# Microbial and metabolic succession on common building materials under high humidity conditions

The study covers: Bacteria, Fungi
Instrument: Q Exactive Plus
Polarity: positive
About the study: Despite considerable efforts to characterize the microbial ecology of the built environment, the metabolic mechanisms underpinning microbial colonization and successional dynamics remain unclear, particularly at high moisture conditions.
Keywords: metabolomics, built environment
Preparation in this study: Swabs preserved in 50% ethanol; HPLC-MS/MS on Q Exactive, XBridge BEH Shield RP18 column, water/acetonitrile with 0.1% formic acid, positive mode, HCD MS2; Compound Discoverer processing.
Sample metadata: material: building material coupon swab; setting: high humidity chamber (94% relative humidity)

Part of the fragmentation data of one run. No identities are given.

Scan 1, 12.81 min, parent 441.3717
(51.5183,56) (51.5311,44) (53.1468,48) (71.5783,52) (72.1118,58) (73.2941,53) (76.4572,55) (91.5525,61)
(95.4147,60) (100.8235,62) (233.1902,129) (291.3818,74) (418.9786,93) (441.3729,999)

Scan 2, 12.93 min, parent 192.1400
(59.0497,403) (109.8827,64) (119.0491,750) (192.1378,999)

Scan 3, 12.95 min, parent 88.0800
(60.0813,58) (69.8800,60) (70.0656,246) (72.0448,136) (88.0760,999)

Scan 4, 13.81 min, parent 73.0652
(60.2633,169) (61.6067,157) (73.0653,999)

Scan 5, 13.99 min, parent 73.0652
(55.0551,141) (56.0500,145) (58.8569,161) (73.0653,999)

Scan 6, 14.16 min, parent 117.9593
(58.0657,575) (59.0497,881) (72.0451,484) (72.0814,398) (73.0652,411) (75.0264,396) (76.9335,619) (91.0545,651)
(100.1121,999)

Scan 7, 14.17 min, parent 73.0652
(51.3334,131) (55.0549,157) (71.3714,156) (73.0653,999)

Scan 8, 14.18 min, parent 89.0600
(61.0290,823) (66.0309,58) (72.0449,999) (72.0812,262) (89.0598,64)

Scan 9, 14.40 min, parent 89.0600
(61.0290,801) (72.0448,999) (72.0815,218)

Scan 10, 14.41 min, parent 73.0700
(50.3919,413) (55.0548,999) (55.4608,464) (56.0501,645)

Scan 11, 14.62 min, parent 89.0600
(61.0291,823) (72.0450,999) (72.0814,219) (89.0602,65)

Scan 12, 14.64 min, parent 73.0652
(53.1693,164) (55.0551,165) (56.9006,171) (58.3555,167) (61.0486,171) (65.6232,183) (69.1378,219) (70.5254,181)
(73.0653,999)
